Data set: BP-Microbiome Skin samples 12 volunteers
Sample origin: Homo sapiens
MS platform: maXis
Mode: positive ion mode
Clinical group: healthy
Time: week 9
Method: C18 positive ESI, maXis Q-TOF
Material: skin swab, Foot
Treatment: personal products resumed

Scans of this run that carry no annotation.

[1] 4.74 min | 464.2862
'81.068','93'
'141.074','84'
'146.091','79'
'149.057','86'
'151.109','88'
'155.840','70'
'159.972','70'
'203.135','100'
'217.140','92'
'241.145','75'
'270.812','75'
'322.056','78'
'341.109','97'
'347.183','74'
'385.211','73'
'405.162','71'
'420.140','71'
'461.772','88'

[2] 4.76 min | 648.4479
'133.080','20'
'140.065','23'
'141.096','19'
'162.828','20'
'217.153','22'
'250.135','18'
'277.212','19'
'285.169','18'
'315.123','20'
'323.152','20'
'349.152','20'
'461.226','18'
'465.132','22'
'534.979','19'
'570.532','19'
'612.364','29'
'631.420','29'
'648.444','100'

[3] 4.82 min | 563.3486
'125.104','53'
'173.081','51'
'173.130','78'
'249.143','63'
'301.151','57'
'310.160','54'
'345.200','63'
'358.030','53'
'362.138','54'
'381.129','57'
'387.196','54'
'387.251','53'
'391.180','82'
'503.005','55'
'525.330','80'
'544.307','67'
'561.337','75'
'563.357','100'

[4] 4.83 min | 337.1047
'101.064','56'
'151.095','47'
'163.077','55'
'180.137','52'
'181.093','53'
'209.186','24'
'223.132','41'
'240.829','63'
'242.120','50'
'275.164','55'
'301.162','46'
'319.297','33'
'335.147','34'
'335.183','50'
'335.216','83'
'335.240','45'
'337.109','100'

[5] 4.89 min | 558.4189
'105.068','41'
'117.092','40'
'133.099','39'
'151.080','39'
'153.085','66'
'165.127','50'
'168.116','41'
'188.072','41'
'189.128','38'
'234.151','39'
'253.156','39'
'289.016','44'
'319.183','40'
'333.208','49'
'415.226','36'
'491.277','39'
'526.310','37'
'558.418','100'

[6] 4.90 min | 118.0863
'118.086','100'
'118.118','14'
'118.154','2'

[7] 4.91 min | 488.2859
'112.049','25'
'123.040','25'
'125.094','23'
'173.052','24'
'202.111','31'
'209.120','27'
'227.126','100'
'245.143','40'
'261.109','45'
'265.195','28'
'345.159','24'
'388.715','27'
'405.174','24'
'451.222','27'
'453.246','38'
'453.291','24'
'470.338','25'
'471.264','28'

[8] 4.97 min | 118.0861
'99.154','14'
'118.087','100'

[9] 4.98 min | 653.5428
'141.072','13'
'190.116','15'
'279.109','13'
'331.197','19'
'336.254','12'
'337.106','25'
'338.270','100'
'339.276','18'
'351.224','13'
'365.235','13'
'374.164','12'
'396.233','15'
'397.223','13'
'412.199','13'
'533.311','13'
'535.282','12'
'623.076','12'
'650.393','13'

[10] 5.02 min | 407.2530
'109.104','27'
'121.042','30'
'140.082','24'
'165.073','26'
'202.162','37'
'203.067','24'
'205.123','27'
'234.120','27'
'251.207','25'
'269.185','31'
'305.163','38'
'345.178','25'
'389.242','33'
'390.247','30'
'391.252','28'
'391.692','33'
'405.246','26'
'407.253','100'

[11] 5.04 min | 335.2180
'133.087','39'
'139.053','38'
'142.049','29'
'150.060','29'
'197.134','36'
'214.169','35'
'239.006','39'
'245.189','26'
'249.152','31'
'272.174','37'
'272.696','31'
'288.782','44'
'301.976','25'
'316.203','29'
'317.182','35'
'331.235','24'
'333.152','29'
'335.215','100'

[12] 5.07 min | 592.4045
'87.044','37'
'97.100','43'
'125.104','54'
'136.125','36'
'159.078','39'
'195.138','40'
'215.078','37'
'227.129','78'
'235.125','36'
'245.140','100'
'273.126','37'
'354.039','38'
'399.236','41'
'417.250','41'
'539.351','55'
'543.431','37'
'557.298','50'
'575.309','38'

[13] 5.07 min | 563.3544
'139.100','55'
'159.095','42'
'175.113','43'
'175.132','45'
'215.107','58'
'241.116','44'
'254.096','46'
'271.136','40'
'323.095','44'
'329.090','42'
'371.155','44'
'371.182','57'
'385.313','51'
'406.732','44'
'408.772','47'
'428.275','44'
'561.276','43'
'563.346','100'

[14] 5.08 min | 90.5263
'79.018','43'
'88.021','100'

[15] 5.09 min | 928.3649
'175.077','30'
'177.055','90'
'189.098','36'
'217.156','30'
'245.055','31'
'277.083','35'
'301.186','30'
'344.934','29'
'355.118','67'
'426.118','29'
'445.422','32'
'453.183','43'
'454.225','37'
'463.153','31'
'633.290','33'
'699.752','32'
'760.216','29'
'924.017','100'

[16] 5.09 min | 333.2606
'89.058','40'
'95.083','35'
'138.099','40'
'149.061','100'
'150.062','40'
'155.106','47'
'157.093','31'
'163.110','43'
'201.112','45'
'223.141','28'
'236.147','36'
'259.163','41'
'279.247','33'
'280.263','35'
'298.281','29'
'299.224','34'
'314.044','49'
'331.214','29'

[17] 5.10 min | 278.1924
'107.088','97'
'161.093','44'
'179.108','31'
'184.104','91'
'191.091','79'
'201.033','56'
'205.098','69'
'220.178','45'
'222.150','100'
'233.130','21'
'234.129','29'
'243.213','97'
'246.289','8'
'247.138','76'
'255.922','63'
'260.153','56'
'261.234','28'
'274.933','29'

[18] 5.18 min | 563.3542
'95.082','35'
'149.061','31'
'153.090','38'
'155.106','39'
'180.118','35'
'196.133','38'
'209.123','33'
'301.224','33'
'367.248','32'
'376.679','40'
'386.121','37'
'387.240','49'
'388.229','37'
'396.103','33'
'411.280','32'
'536.299','46'
'561.340','79'
'563.354','100'

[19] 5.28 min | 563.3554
'107.084','32'
'126.100','34'
'146.093','32'
'151.109','49'
'177.066','32'
'231.137','39'
'253.140','34'
'265.150','34'
'273.192','32'
'278.229','32'
'295.148','34'
'319.187','36'
'352.280','47'
'445.250','46'
'467.183','35'
'527.328','100'
'529.343','32'
'563.348','55'

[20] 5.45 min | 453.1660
'101.070','42'
'107.086','40'
'112.093','45'
'114.092','48'
'115.106','40'
'137.091','39'
'140.067','49'
'166.066','43'
'245.186','47'
'279.122','40'
'306.202','45'
'321.190','42'
'323.161','64'
'337.245','48'
'346.720','41'
'367.275','48'
'419.313','40'
'453.170','100'

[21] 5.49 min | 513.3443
'83.048','77'
'95.049','62'
'97.067','89'
'107.084','65'
'205.183','100'
'249.187','73'
'267.164','70'
'310.212','61'
'333.208','77'
'346.235','71'
'357.245','62'
'369.281','84'
'379.261','70'
'435.281','63'
'444.319','67'
'473.711','68'
'495.335','65'
'508.002','61'

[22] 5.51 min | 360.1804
'98.104','27'
'105.040','32'
'109.102','27'
'127.120','32'
'137.131','27'
'141.129','31'
'150.097','33'
'163.072','100'
'164.079','26'
'207.024','30'
'208.928','36'
'209.152','46'
'226.225','28'
'227.159','45'
'281.242','38'
'341.216','28'
'344.211','32'
'344.318','37'

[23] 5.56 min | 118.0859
'116.975','17'
'118.086','100'

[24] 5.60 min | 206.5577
'102.967','21'
'105.035','100'
'106.035','20'
'111.043','7'
'113.059','17'
'160.991','45'
'168.991','4'
'179.002','49'
'186.045','27'
'187.059','9'
'195.056','50'
'197.009','30'
'199.000','23'
'204.059','66'

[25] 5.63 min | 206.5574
'105.033','100'
'105.049','27'
'106.038','46'
'120.088','26'
'121.098','26'
'160.994','42'
'173.081','35'
'195.038','38'
'197.006','30'

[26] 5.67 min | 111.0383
'79.015','40'
'90.530','63'
'98.512','53'
'99.010','62'
'99.532','100'
'101.128','5'
'108.519','57'
'108.542','63'
'109.513','44'

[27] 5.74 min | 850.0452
'152.110','45'
'184.075','53'
'203.110','52'
'230.922','47'
'335.136','43'
'339.320','39'
'357.068','43'
'429.992','38'
'457.315','48'
'481.509','38'
'584.001','43'
'591.403','39'
'616.237','44'
'661.369','44'
'675.976','55'
'692.295','40'
'808.005','100'
'850.058','61'

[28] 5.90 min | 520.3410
'95.089','50'
'161.128','50'
'201.128','60'
'209.159','65'
'218.088','59'
'239.166','61'
'312.116','56'
'352.257','53'
'451.496','59'
'467.338','56'
'477.066','63'
'485.325','58'
'498.498','52'
'498.752','52'
'507.493','100'
'507.995','55'
'516.270','62'
'517.314','92'

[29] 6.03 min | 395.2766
'94.076','23'
'114.093','18'
'159.100','31'
'163.115','27'
'163.158','20'
'195.124','18'
'196.250','21'
'226.973','17'
'289.242','22'
'297.252','23'
'328.196','20'
'336.094','19'
'338.189','21'
'355.155','25'
'369.717','21'
'370.019','18'
'373.157','22'
'395.274','100'

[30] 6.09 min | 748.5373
'89.058','82'
'95.890','44'
'117.094','45'
'121.101','50'
'133.084','64'
'135.097','40'
'166.091','48'
'171.109','44'
'221.144','45'
'238.097','45'
'296.160','53'
'302.177','45'
'333.203','53'
'564.230','40'
'613.304','42'
'615.043','47'
'732.052','46'
'748.536','100'

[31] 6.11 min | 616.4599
'89.061','22'
'133.089','39'
'134.087','18'
'145.016','17'
'175.150','18'
'236.217','18'
'251.155','18'
'277.176','17'
'379.199','16'
'397.263','21'
'443.322','17'
'520.344','15'
'598.405','18'
'599.437','16'
'600.443','25'
'601.451','18'
'603.268','19'
'616.465','100'

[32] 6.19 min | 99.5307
'98.986','72'
'99.016','87'
'99.037','79'
'99.326','19'
'99.532','100'

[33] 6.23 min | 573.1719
'127.133','15'
'145.858','16'
'162.098','16'
'181.122','15'
'200.146','16'
'227.124','17'
'233.072','16'
'299.253','14'
'350.245','15'
'435.310','15'
'475.309','16'
'495.083','19'
'513.253','19'
'522.455','16'
'557.479','17'
'568.853','17'
'571.306','17'
'573.173','100'

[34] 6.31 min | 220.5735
'105.034','100'
'106.036','46'
'109.077','23'
'160.990','18'
'161.093','14'
'163.079','23'
'164.068','24'
'178.996','21'
'197.011','53'
'198.975','21'
'203.127','21'
'203.181','28'
'209.066','44'
'209.186','7'
'215.017','21'
'217.030','19'
'218.074','48'

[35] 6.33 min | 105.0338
'83.000','21'
'105.034','100'

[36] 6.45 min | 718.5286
'85.102','36'
'104.082','33'
'133.086','88'
'150.099','39'
'177.110','43'
'223.105','34'
'229.155','33'
'304.167','34'
'407.246','43'
'431.279','32'
'432.246','33'
'451.285','41'
'455.372','60'
'456.370','37'
'519.804','33'
'685.438','38'
'713.969','39'
'718.531','100'

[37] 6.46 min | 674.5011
'88.039','14'
'117.090','12'
'133.084','17'
'163.077','12'
'179.111','12'
'181.120','12'
'199.205','14'
'227.155','12'
'247.138','13'
'267.199','11'
'365.136','11'
'417.215','11'
'522.114','15'
'657.473','15'
'657.499','13'
'658.481','14'
'659.462','12'
'674.503','100'

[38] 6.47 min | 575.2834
'133.085','7'
'149.129','7'
'183.097','8'
'301.144','8'
'332.738','7'
'337.218','7'
'369.233','8'
'413.210','7'
'443.096','7'
'456.329','7'
'461.281','7'
'478.743','7'
'495.403','7'
'519.319','7'
'521.351','7'
'535.094','7'
'537.345','7'
'575.280','100'

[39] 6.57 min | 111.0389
'90.525','75'
'99.515','47'
'99.531','10'
'108.518','61'
'108.537','100'

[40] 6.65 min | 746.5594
'103.078','15'
'126.095','11'
'131.068','12'
'133.085','33'
'177.115','15'
'228.133','10'
'242.120','12'
'247.085','10'
'285.186','12'
'315.190','10'
'395.217','12'
'415.317','11'
'451.383','11'
'483.376','10'
'547.866','10'
'559.367','11'
'569.337','11'
'746.561','100'

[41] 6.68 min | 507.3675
'89.058','31'
'115.077','20'
'133.086','100'
'199.123','19'
'210.115','36'
'221.139','55'
'240.154','22'
'243.155','28'
'257.247','31'
'263.159','19'
'265.168','19'
'283.215','20'
'306.735','19'
'317.707','20'
'335.758','21'
'338.339','20'
'497.235','23'
'498.856','56'

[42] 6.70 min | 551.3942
'89.063','49'
'133.086','100'
'167.187','55'
'177.115','68'
'221.170','50'
'231.144','63'
'233.126','48'
'261.132','48'
'265.159','49'
'318.204','46'
'421.245','49'
'443.774','51'
'468.288','51'
'480.990','46'
'537.101','49'
'542.885','67'
'543.888','63'
'549.884','50'

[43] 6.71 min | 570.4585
'89.058','78'
'123.122','25'
'133.084','65'
'164.104','21'
'257.255','29'
'275.151','21'
'293.736','22'
'297.252','21'
'311.277','24'
'319.229','21'
'459.285','21'
'481.310','27'
'498.228','22'
'535.371','20'
'553.426','40'
'554.441','49'
'565.399','25'
'570.455','100'

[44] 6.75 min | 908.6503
'89.058','21'
'127.149','26'
'133.085','42'
'169.193','22'
'177.111','39'
'185.079','27'
'188.069','30'
'211.134','21'
'222.126','28'
'229.131','21'
'260.095','23'
'277.222','22'
'286.964','22'
'297.831','21'
'325.041','24'
'430.289','21'
'905.489','25'
'908.650','100'

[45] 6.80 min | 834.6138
'101.056','12'
'117.087','13'
'131.070','13'
'133.086','36'
'133.103','14'
'169.195','13'
'177.110','18'
'269.247','12'
'333.174','14'
'337.236','12'
'383.175','15'
'385.188','13'
'399.318','14'
'479.194','12'
'541.195','14'
'552.220','13'
'832.596','13'
'834.613','100'

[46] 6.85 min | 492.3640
'89.060','79'
'111.954','32'
'133.087','100'
'155.097','47'
'169.193','36'
'177.108','66'
'199.126','32'
'221.142','40'
'293.203','38'
'322.256','32'
'384.234','54'
'384.740','55'
'393.756','72'
'483.852','68'
'484.349','69'
'486.356','32'
'489.319','34'
'492.361','44'

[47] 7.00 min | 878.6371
'117.087','15'
'133.087','28'
'141.167','17'
'165.053','16'
'183.213','15'
'221.158','16'
'222.144','18'
'271.195','14'
'459.183','15'
'506.279','15'
'551.366','16'
'555.373','14'
'563.173','15'
'592.947','19'
'875.417','15'
'875.531','15'
'876.587','14'
'878.637','100'

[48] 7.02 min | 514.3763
'89.059','40'
'89.079','29'
'102.067','27'
'117.092','48'
'133.086','65'
'177.113','37'
'177.132','30'
'221.143','32'
'287.170','42'
'298.673','31'
'364.783','29'
'406.248','33'
'472.408','44'
'505.858','100'
'506.360','64'
'508.356','47'
'512.430','30'
'514.373','52'

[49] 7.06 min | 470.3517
'89.060','96'
'133.085','94'
'139.030','50'
'155.101','50'
'177.112','80'
'210.119','59'
'221.170','57'
'231.152','60'
'258.178','51'
'333.194','74'
'362.218','100'
'437.336','52'
'452.312','66'
'452.371','53'
'462.334','89'
'462.826','60'
'463.337','68'
'470.345','100'

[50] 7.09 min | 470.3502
'89.059','70'
'102.065','76'
'140.070','61'
'151.080','69'
'155.097','72'
'187.149','66'
'199.121','60'
'208.130','66'
'210.122','81'
'212.155','65'
'245.198','69'
'254.147','64'
'261.173','62'
'263.172','65'
'329.220','86'
'371.236','66'
'462.338','100'
'462.854','65'

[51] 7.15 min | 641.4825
'87.049','42'
'95.087','43'
'133.088','100'
'134.087','43'
'141.164','56'
'177.112','54'
'245.139','56'
'270.845','58'
'286.194','49'
'336.170','47'
'352.892','45'
'391.192','45'
'415.248','48'
'441.328','43'
'577.471','51'
'625.398','49'
'639.432','61'
'641.491','80'

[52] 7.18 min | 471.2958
'117.066','55'
'140.068','49'
'147.114','53'
'161.118','51'
'172.099','47'
'173.138','52'
'175.098','47'
'187.143','46'
'191.143','49'
'191.176','52'
'199.154','54'
'201.109','48'
'203.192','54'
'249.190','55'
'273.912','56'
'311.327','61'
'391.343','100'
'415.321','63'

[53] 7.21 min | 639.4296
'85.102','13'
'100.110','24'
'101.070','14'
'135.083','16'
'155.104','16'
'172.144','16'
'183.103','17'
'214.079','19'
'228.159','30'
'277.186','13'
'285.214','19'
'293.201','13'
'299.230','37'
'300.234','17'
'327.228','33'
'540.375','13'
'611.431','25'
'639.432','100'

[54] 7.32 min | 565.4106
'124.083','47'
'133.085','42'
'141.167','41'
'146.091','46'
'155.094','44'
'177.112','76'
'178.117','50'
'187.149','88'
'265.176','44'
'459.295','52'
'460.338','43'
'461.772','50'
'556.885','80'
'556.958','52'
'557.406','55'
'560.385','51'
'563.406','45'
'565.407','100'

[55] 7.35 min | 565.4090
'99.121','94'
'117.092','85'
'131.068','84'
'174.018','71'
'181.109','76'
'232.156','79'
'241.205','76'
'274.179','90'
'295.185','92'
'339.726','87'
'407.290','73'
'411.207','85'
'459.281','90'
'501.326','79'
'533.339','73'
'556.887','79'
'557.404','100'
'563.344','76'

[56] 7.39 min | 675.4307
'80.949','10'
'109.099','9'
'141.166','10'
'168.106','10'
'189.131','10'
'191.146','11'
'227.120','12'
'261.183','10'
'393.195','11'
'439.288','11'
'459.272','10'
'490.278','11'
'537.276','11'
'598.419','10'
'603.373','12'
'672.529','13'
'673.368','11'
'675.431','100'

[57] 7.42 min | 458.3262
'89.061','67'
'91.066','65'
'151.095','75'
'161.133','83'
'177.111','100'
'179.180','63'
'199.090','64'
'221.143','68'
'309.687','73'
'336.258','75'
'341.711','80'
'361.340','74'
'383.327','69'
'421.350','73'
'439.359','68'
'449.209','64'
'449.319','83'
'450.335','71'

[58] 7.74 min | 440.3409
'102.064','55'
'124.078','59'
'147.119','57'
'177.110','82'
'186.114','56'
'221.136','100'
'245.161','55'
'276.223','61'
'318.198','69'
'329.184','59'
'412.300','71'
'423.321','92'
'425.326','55'
'425.371','78'
'431.827','56'
'432.837','58'
'434.299','78'
'437.267','66'

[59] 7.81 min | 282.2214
'96.051','15'
'109.101','20'
'137.068','15'
'137.094','21'
'139.105','17'
'153.137','19'
'175.148','19'
'178.072','14'
'195.869','15'
'208.950','5'
'210.127','31'
'214.103','6'
'217.191','16'
'221.232','16'
'224.145','10'
'232.292','11'
'247.138','17'
'282.223','100'

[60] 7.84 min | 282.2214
'134.096','18'
'238.880','29'
'241.212','29'
'258.862','26'
'263.240','18'
'282.225','100'

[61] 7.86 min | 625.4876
'89.059','81'
'116.913','43'
'126.097','38'
'133.084','100'
'135.115','43'
'169.195','42'
'177.114','71'
'213.138','45'
'228.151','41'
'283.267','48'
'299.298','39'
'343.320','39'
'415.251','64'
'551.408','39'
'587.422','41'
'591.423','56'
'614.960','40'
'625.490','72'

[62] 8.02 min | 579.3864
'166.102','11'
'173.083','10'
'253.213','12'
'289.100','11'
'295.271','11'
'307.149','11'
'323.159','11'
'339.276','11'
'342.128','13'
'372.217','11'
'381.223','10'
'382.240','11'
'399.242','13'
'401.263','12'
'455.310','12'
'545.344','16'
'577.840','18'
'579.391','100'

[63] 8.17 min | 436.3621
'97.102','56'
'107.967','46'
'116.091','48'
'131.106','64'
'133.088','52'
'133.110','50'
'135.099','71'
'175.153','48'
'191.184','47'
'213.164','46'
'217.194','50'
'233.148','46'
'353.325','57'
'391.348','100'
'392.339','50'
'399.329','46'
'419.364','91'
'436.367','73'

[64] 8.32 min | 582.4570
'83.086','19'
'117.053','16'
'134.091','17'
'135.090','23'
'141.167','20'
'143.086','15'
'161.078','19'
'221.232','18'
'234.169','19'
'255.219','19'
'257.148','17'
'424.790','15'
'508.338','17'
'511.998','17'
'545.477','21'
'575.701','17'
'579.422','19'
'582.454','100'

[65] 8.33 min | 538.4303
'89.058','29'
'105.074','28'
'117.092','24'
'133.084','50'
'134.094','25'
'177.110','37'
'185.116','24'
'193.138','26'
'200.872','27'
'283.171','36'
'327.285','25'
'345.248','35'
'383.329','28'
'484.502','28'
'493.410','26'
'523.819','25'
'527.985','23'
'538.426','100'

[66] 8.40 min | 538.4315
'114.093','37'
'125.061','39'
'125.128','45'
'133.087','45'
'141.169','46'
'151.100','52'
'163.153','36'
'250.254','49'
'253.230','46'
'264.268','40'
'265.273','43'
'312.179','46'
'313.273','39'
'500.752','38'
'521.386','55'
'521.438','66'
'530.885','38'
'538.429','100'

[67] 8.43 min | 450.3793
'112.074','27'
'195.127','50'
'203.178','28'
'206.110','30'
'211.244','24'
'217.200','25'
'219.032','35'
'228.885','27'
'289.246','24'
'299.288','26'
'405.353','100'
'405.397','30'
'407.334','36'
'433.356','50'
'435.361','33'
'441.282','24'
'444.818','24'
'450.378','35'

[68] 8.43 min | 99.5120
'97.012','100'

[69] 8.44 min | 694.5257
'163.120','39'
'167.105','44'
'175.140','41'
'179.106','39'
'230.143','35'
'233.172','37'
'267.157','56'
'270.707','36'
'379.254','38'
'409.781','41'
'418.292','45'
'505.346','52'
'691.438','100'
'691.478','37'
'691.500','44'
'692.439','61'
'692.498','48'
'694.523','39'

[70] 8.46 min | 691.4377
'117.089','30'
'125.096','38'
'167.107','24'
'171.101','49'
'227.130','100'
'228.128','47'
'355.290','25'
'397.218','30'
'415.233','45'
'435.210','37'
'437.219','29'
'483.372','82'
'503.335','33'
'653.476','33'
'689.465','25'
'689.475','30'
'689.510','27'
'691.446','100'

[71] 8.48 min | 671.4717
'167.107','32'
'171.101','26'
'189.112','62'
'227.127','80'
'227.165','28'
'293.150','30'
'392.180','26'
'397.222','100'
'399.242','27'
'415.235','46'
'416.239','52'
'483.360','30'
'484.373','40'
'633.315','28'
'653.326','27'
'653.472','32'
'654.479','30'
'654.533','26'

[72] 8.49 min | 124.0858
'123.084','21'
'124.034','23'
'124.087','100'

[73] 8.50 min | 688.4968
'101.058','45'
'111.045','50'
'129.097','44'
'195.127','38'
'210.973','43'
'227.132','100'
'228.131','70'
'251.180','38'
'372.263','43'
'397.223','83'
'397.298','42'
'415.233','69'
'416.234','39'
'483.368','82'
'484.441','38'
'552.431','42'
'651.412','38'
'653.457','99'

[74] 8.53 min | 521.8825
'81.030','62'
'115.112','93'
'117.088','42'
'123.044','38'
'145.103','37'
'173.153','100'
'185.137','63'
'205.118','39'
'231.197','61'
'233.182','59'
'251.182','62'
'272.195','58'
'311.294','52'
'312.299','43'
'381.328','73'
'382.336','48'
'511.408','45'
'513.369','52'
